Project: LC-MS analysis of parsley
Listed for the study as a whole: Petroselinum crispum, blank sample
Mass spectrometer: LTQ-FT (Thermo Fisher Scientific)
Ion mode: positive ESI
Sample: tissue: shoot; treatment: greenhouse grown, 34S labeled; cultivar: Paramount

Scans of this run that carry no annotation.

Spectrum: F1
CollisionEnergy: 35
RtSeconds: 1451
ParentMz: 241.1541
msms:
  196.1055: 100
  128.0518: 32
  143.9907: 23
  83.9246: 23
  223.0619: 23
  213.1524: 7
  168.1148: 6
  195.1151: 5
  205.0482: 4
  157.9191: 3
  98.0409: 3
  100.0578: 2
  181.0871: 2

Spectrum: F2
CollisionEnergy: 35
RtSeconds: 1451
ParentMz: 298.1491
msms:
  280.2003: 100
  245.0340: 71
  281.0474: 56
  263.0786: 50
  282.1942: 20
  214.8030: 18
  100.9667: 15
  269.8076: 8
  165.8667: 8
  238.0485: 5
  257.0626: 5
  253.1864: 5
  212.1174: 5
  254.1721: 5
  284.1343: 5
  239.0796: 4
  182.1605: 4
  224.0266: 4
  136.0846: 3
  277.9993: 3
  185.0915: 3
  221.0648: 3
  169.0599: 3
  98.9877: 3
  243.8218: 3
  235.9666: 3
  254.8700: 3
  189.9108: 2
  271.0082: 2
  210.2393: 2
  231.2786: 2

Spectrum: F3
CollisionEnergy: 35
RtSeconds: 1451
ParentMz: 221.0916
msms:
  175.0317: 100
  176.0774: 10
  203.0669: 9
  204.1139: 6
  123.0639: 4

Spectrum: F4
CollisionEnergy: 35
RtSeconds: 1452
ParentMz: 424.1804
msms:
  226.9583: 100
  261.9749: 68
  172.9566: 22
  209.0104: 13
  406.0803: 9
  176.9711: 8
  167.0796: 5
  380.2563: 3
  276.7859: 2
  295.0997: 2

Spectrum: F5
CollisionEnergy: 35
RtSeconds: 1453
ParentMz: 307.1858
msms:
  176.0951: 100
  289.0101: 27
  163.9422: 18
  261.1122: 12
  130.0050: 9
  298.8649: 9
  289.9290: 6
  217.0348: 5
  132.0162: 5
  242.9590: 4
  297.9864: 4
  271.0027: 4
  144.0479: 2

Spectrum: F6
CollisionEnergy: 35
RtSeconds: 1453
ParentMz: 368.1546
msms:
  131.9242: 100
  188.0836: 19
  350.2030: 18
  322.2077: 16
  170.1257: 13
  239.0014: 13
  237.2287: 13
  206.0959: 10
  181.1292: 8
  245.0707: 8
  306.9335: 6
  310.9160: 4
  170.9428: 4
  225.9107: 4
  323.1254: 4
  177.1088: 4
  351.1945: 3
  220.8218: 3
  171.8036: 3
  359.2506: 3
  163.9750: 3
  345.6971: 3
  308.3602: 2
  218.8734: 2
  293.9138: 2

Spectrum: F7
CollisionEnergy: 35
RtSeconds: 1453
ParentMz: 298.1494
msms:
  263.0681: 100
  280.1418: 93
  244.9625: 66
  282.1402: 44
  119.0400: 29
  281.1238: 28
  100.9047: 17
  289.0611: 14
  136.0273: 11
  238.9011: 8
  214.8671: 8
  254.1776: 8
  211.8260: 7
  226.9969: 6
  256.9259: 6
  201.0975: 5
  185.0523: 4
  251.9258: 4
  129.0993: 4
  248.7531: 4
  261.2460: 4
  178.0444: 4
  177.1384: 4
  242.2366: 4
  247.0784: 3
  200.2112: 3
  290.1771: 3
  163.9174: 3
  155.1178: 3
  236.0375: 2
  193.0880: 2
  116.8419: 2
  184.1730: 2
  268.0612: 2

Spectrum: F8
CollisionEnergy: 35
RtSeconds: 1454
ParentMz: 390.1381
msms:
  372.1651: 100
  210.0982: 21
  228.0034: 13
  192.0510: 4
  328.2573: 4
  148.0475: 3
  330.2702: 2

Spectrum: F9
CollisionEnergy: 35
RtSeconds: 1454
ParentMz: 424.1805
msms:
  227.0471: 100
  262.0998: 46
  172.9215: 12
  209.1302: 10
  177.0627: 6
  166.9644: 6
  406.1320: 4
  305.9845: 3
  388.0083: 2

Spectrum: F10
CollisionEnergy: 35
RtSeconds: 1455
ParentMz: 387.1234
msms:
  136.0246: 100
  252.0192: 89
  203.0211: 18
  369.2742: 18
  259.0398: 14
  207.1311: 5
  234.1320: 4
  225.0802: 3

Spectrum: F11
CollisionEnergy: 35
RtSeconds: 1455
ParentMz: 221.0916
msms:
  175.0081: 100
  203.0293: 6
  176.0442: 6
  204.0815: 6
  123.0832: 3

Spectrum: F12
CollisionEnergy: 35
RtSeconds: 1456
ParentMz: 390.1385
msms:
  372.1675: 100
  209.9857: 18
  228.0359: 14
  192.0279: 5
  328.1649: 4
  148.0398: 2
